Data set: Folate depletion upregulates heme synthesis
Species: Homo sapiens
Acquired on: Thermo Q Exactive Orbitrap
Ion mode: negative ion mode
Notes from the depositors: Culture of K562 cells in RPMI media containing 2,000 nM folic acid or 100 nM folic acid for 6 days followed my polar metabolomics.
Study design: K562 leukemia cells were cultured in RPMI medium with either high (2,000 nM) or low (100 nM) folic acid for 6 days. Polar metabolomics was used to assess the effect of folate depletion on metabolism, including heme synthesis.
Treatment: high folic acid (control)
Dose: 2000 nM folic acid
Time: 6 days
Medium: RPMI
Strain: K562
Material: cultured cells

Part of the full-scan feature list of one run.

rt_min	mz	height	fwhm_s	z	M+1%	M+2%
9.19	239.020	1.4e5	14	-	-	-
9.19	114.014	1.3e5	13	-	-	-
9.19	100.040	1.0e5	15	-	-	-
9.19	475.147	8.8e4	6	-	-	-
9.21	282.025	4.1e5	13	-	-	-
9.21	382.063	2.5e5	8	1	18	-
9.22	109.041	7.0e5	13	-	-	-
9.22	125.035	3.6e5	13	-	-	-
9.22	101.072	3.2e5	15	-	-	-
9.22	316.067	2.7e5	14	1	11	-
9.22	227.201	1.2e5	6	-	-	-
9.22	183.018	1.0e5	11	-	-	-
9.26	145.055	7.6e5	13	-	-	-
9.26	849.118	6.4e5	11	1	35	-
9.26	70.030	5.6e5	9	-	-	-
9.26	354.056	5.0e5	9	1	19	-
9.26	871.100	2.7e5	11	1	26	-
9.26	145.014	2.3e5	9	-	-	-
9.26	145.051	1.8e5	17	-	-	-
9.26	390.049	1.1e5	6	1	10	-
9.26	168.082	1.1e5	34	-	-	-
9.26	123.902	1.0e5	47	-	-	-
9.30	118.051	8.7e5	13	-	-	-
9.30	186.011	6.2e5	11	-	-	-
9.30	114.015	5.9e5	13	-	-	-
9.30	190.036	5.3e5	15	-	-	-
9.30	114.023	4.4e5	13	-	-	-
9.30	114.014	2.2e5	17	-	-	-
9.30	330.027	2.1e5	15	-	-	-
9.30	186.071	1.9e5	17	-	-	-
9.30	102.020	1.7e5	17	-	-	-
9.30	185.990	1.6e5	9	-	-	-
9.30	214.049	1.4e5	13	-	-	-
9.30	114.052	1.3e5	17	-	-	-
9.30	374.054	1.3e5	16	-	-	-
9.30	410.973	1.2e5	10	-	-	-
9.30	299.097	1.0e5	9	-	-	-
9.30	185.987	9.6e4	15	-	-	-
9.30	186.034	9.2e4	13	-	-	-
9.32	597.975	3.0e5	9	1	16	-
9.32	581.998	1.1e5	9	1	34	-
9.33	98.025	5.4e5	15	-	-	-
9.33	207.986	5.0e5	15	-	-	-
9.33	85.017	4.3e5	13	-	-	-
9.33	231.062	3.8e5	11	1	10	-
9.33	113.012	3.8e5	15	-	-	-
9.33	187.002	3.4e5	15	-	-	-
9.33	603.992	3.3e5	10	1	15	3
9.33	333.001	3.1e5	9	-	-	-
9.33	115.017	3.0e5	17	-	-	-
9.33	245.971	2.9e5	13	-	-	-
9.33	333.066	1.9e5	19	-	-	-
9.33	140.035	1.7e5	15	-	-	-
9.33	95.025	1.4e5	15	-	-	-
9.33	115.999	1.3e5	13	-	-	-
9.33	323.013	1.1e5	7	-	-	-
9.33	170.046	9.5e4	15	-	-	-
9.37	153.028	2.7e5	11	-	-	-
9.37	283.057	1.9e5	18	1	13	-
9.37	340.040	1.8e5	9	-	-	-
9.37	249.055	1.3e5	12	-	-	-
9.37	355.042	1.2e5	16	-	-	-
9.37	321.130	1.1e5	6	-	-	-
9.37	84.009	1.0e5	43	-	-	-
9.37	241.962	8.8e4	12	-	-	-
9.40	188.056	7.3e5	13	-	-	-
9.40	226.036	6.9e5	17	1	13	-
9.40	217.035	6.5e5	17	-	-	-
9.40	161.045	5.8e5	13	-	-	-
9.40	292.067	3.7e5	13	-	-	-
9.40	158.022	2.9e5	13	-	-	-
9.40	431.091	2.8e5	9	-	-	-
9.40	255.233	2.5e5	138	-	-	-
9.40	186.016	2.4e5	13	-	-	-
9.40	261.073	1.9e5	12	-	-	-
9.40	186.019	1.8e5	13	-	-	-
9.40	114.026	1.4e5	17	-	-	-
9.40	173.045	1.3e5	17	-	-	-
9.40	125.996	1.2e5	11	-	-	-
9.40	302.099	1.2e5	12	-	-	-
9.40	74.024	1.2e5	23	-	-	-
9.40	114.027	1.1e5	9	-	-	-
9.42	515.070	5.1e5	6	1	20	-
9.44	134.046	6.2e5	17	-	-	-
9.44	91.022	3.1e5	73	-	-	-
9.44	141.019	2.4e5	17	-	-	-
9.44	657.126	1.4e5	13	-	-	-
9.44	204.051	1.1e5	11	-	-	-
9.47	76.521	4.0e5	8	-	-	-
9.47	378.068	2.9e5	17	1	13	-
9.47	185.009	2.8e5	19	-	-	-
9.47	171.139	2.5e5	616	1	14	-
9.47	233.030	1.7e5	14	-	-	-
9.47	306.225	1.2e5	11	-	-	-
9.47	306.037	1.1e5	8	-	-	-
9.47	259.009	8.5e4	13	-	-	-
9.51	288.066	7.8e5	13	1	21	7
9.51	102.056	5.7e5	11	-	-	-
9.51	274.057	5.5e5	14	-	-	-
9.51	287.040	2.4e5	13	-	-	-
9.51	179.046	2.2e5	15	-	-	-
9.51	189.040	2.0e5	13	-	-	-
9.51	210.088	1.9e5	11	-	-	-
9.51	651.110	1.6e5	10	1	23	-
9.51	260.088	1.4e5	12	-	-	-
9.51	367.991	1.3e5	11	-	-	-
9.51	303.026	1.2e5	19	-	-	-
9.51	369.987	9.5e4	8	-	-	-
9.53	344.023	3.0e5	12	-	-	-
9.53	257.030	9.2e4	17	-	-	-
9.55	157.014	6.8e5	21	-	-	-
9.55	254.078	4.0e5	12	1	9	-
9.55	143.046	3.9e5	13	-	-	-
9.55	237.545	3.3e5	12	-	-	-
9.55	177.034	2.6e5	13	-	-	-
9.55	153.067	2.5e5	15	-	-	-
9.55	153.532	2.4e5	11	-	-	-
9.55	160.007	2.4e5	13	-	-	-
9.55	197.057	2.4e5	13	-	-	-
9.55	185.057	2.0e5	15	-	-	-
9.55	213.040	2.0e5	17	-	-	-
9.55	228.099	2.0e5	13	-	-	-
9.55	169.014	1.9e5	17	-	-	-
9.55	141.067	1.8e5	13	-	-	-
9.55	163.025	1.8e5	13	-	-	-
9.55	262.086	1.6e5	11	-	-	-
9.55	171.077	1.5e5	13	-	-	-
9.55	191.020	1.3e5	11	-	-	-
9.55	278.056	1.2e5	8	-	-	-
9.55	96.977	1.2e5	284	-	-	-
9.55	172.958	9.8e4	11	-	-	-
9.55	297.025	9.6e4	8	-	-	-
9.56	289.056	1.5e5	11	-	-	-
9.56	475.048	1.1e5	8	-	-	-
9.56	480.104	1.0e5	9	-	-	-
9.58	78.959	4.0e5	8	-	-	-
9.58	129.541	4.0e5	17	-	-	-
9.58	135.541	3.4e5	15	-	-	-
9.58	272.041	2.8e5	37	-	-	-
9.58	305.933	2.4e5	15	-	-	-
9.58	215.056	1.4e5	13	-	-	-
9.58	231.014	1.2e5	11	-	-	-
9.58	259.046	1.0e5	7	-	-	-
9.58	224.020	8.8e4	6	-	-	-
9.60	348.058	3.6e5	11	1	20	-
9.60	363.057	9.2e4	12	-	-	-
9.62	173.020	6.6e5	11	-	-	-
9.62	370.042	6.0e5	12	1	12	-
9.62	521.132	5.7e5	7	1	15	-
9.62	796.231	5.1e5	8	-	-	-
9.62	323.062	4.0e5	15	1	14	13
9.62	219.051	3.4e5	8	-	-	-
9.62	258.025	3.4e5	9	1	5	-
9.62	183.030	2.8e5	13	-	-	-
9.62	213.017	2.4e5	17	-	-	-
9.62	314.051	2.3e5	8	-	-	-
9.62	144.030	2.1e5	13	-	-	-
9.62	263.041	1.8e5	16	-	-	-
9.62	288.036	1.8e5	13	-	-	-
9.62	230.030	1.7e5	9	-	-	-
9.62	111.020	1.6e5	15	-	-	-
9.62	397.130	1.5e5	8	-	-	-
9.62	158.009	1.3e5	11	-	-	-
9.62	285.025	1.3e5	16	-	-	-
9.62	100.040	1.1e5	23	-	-	-
9.62	349.041	1.0e5	17	-	-	-
9.62	326.052	1.0e5	14	-	-	-
9.62	145.014	1.0e5	11	-	-	-
9.62	321.047	9.8e4	15	-	-	-
9.62	235.046	8.9e4	27	-	-	-
9.64	279.036	5.4e5	11	-	-	-
9.64	302.052	3.0e5	15	-	-	-
9.64	511.124	9.7e4	11	-	-	-
9.64	241.035	8.5e4	8	-	-	-
9.65	146.039	8.4e5	11	-	-	-
9.65	305.052	4.6e5	23	-	-	-
9.65	134.046	4.3e5	26	-	-	-
9.65	146.037	3.3e5	11	-	-	-
9.65	262.057	3.0e5	8	1	17	-
9.65	193.035	2.6e5	23	-	-	-
9.65	298.057	2.3e5	28	-	-	-
9.65	379.052	2.3e5	12	1	5	-
9.65	248.058	2.1e5	4	1	14	-
9.65	353.072	1.8e5	13	1	28	-
9.65	221.030	1.7e5	12	-	-	-
9.65	265.056	1.5e5	14	-	-	-
9.65	186.026	1.4e5	15	-	-	-
9.65	362.072	1.2e5	11	-	-	-
9.65	228.051	1.2e5	4	-	-	-
9.65	306.219	1.2e5	4	-	-	-
9.65	372.057	1.1e5	27	-	-	-
9.65	347.043	1.1e5	20	-	-	-
9.65	250.093	9.4e4	8	-	-	-
9.65	285.018	9.3e4	14	-	-	-
9.67	489.142	8.0e5	11	1	20	7
9.67	294.051	3.1e5	9	-	-	-
9.67	335.062	2.2e5	13	1	21	6
9.69	152.059	3.6e5	13	-	-	-
9.69	202.003	3.4e5	17	-	-	-
9.69	278.051	3.1e5	9	-	-	-
